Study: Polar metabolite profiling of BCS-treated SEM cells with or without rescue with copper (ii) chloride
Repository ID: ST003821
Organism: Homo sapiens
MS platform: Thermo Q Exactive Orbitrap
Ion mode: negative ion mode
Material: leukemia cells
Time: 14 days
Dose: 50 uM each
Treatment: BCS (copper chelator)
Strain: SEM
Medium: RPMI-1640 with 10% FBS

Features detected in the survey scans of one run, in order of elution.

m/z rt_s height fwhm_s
490.881 141 7.2e5 6
261.134 141 4.6e5 3
325.166 141 3.0e5 6
385.035 141 2.5e5 3
661.058 141 1.3e5 6
306.968 141 1.0e5 4
260.029 141 1.0e6 5
307.046 141 7.6e5 16
143.071 141 4.0e5 91
125.061 141 2.7e5 24
429.023 141 2.4e5 5
254.698 141 2.0e5 4
536.096 141 1.9e5 6
373.992 141 1.8e5 3
212.002 141 1.5e5 10
380.056 141 1.3e5 12
269.006 141 1.3e5 6
531.975 141 1.3e5 5
438.972 141 1.2e5 4
327.073 141 1.1e5 13
519.069 142 1.0e6 6
577.124 142 1.8e5 6
367.031 143 5.0e5 13
171.066 143 2.4e5 92
187.061 143 1.4e5 41
168.050 143 1.1e5 42
172.098 143 9.9e4 7
269.067 144 1.2e5 23
213.964 144 1.2e5 9
146.025 144 1.2e5 49
789.554 144 1.1e5 21
184.992 144 1.1e5 15
103.040 144 1.0e5 46
163.062 144 1.0e5 12
200.174 144 9.8e4 41
77.013 144 9.7e4 38
93.034 146 7.6e5 16
161.001 146 1.0e5 13
368.035 146 9.8e4 13
834.591 146 9.6e4 12
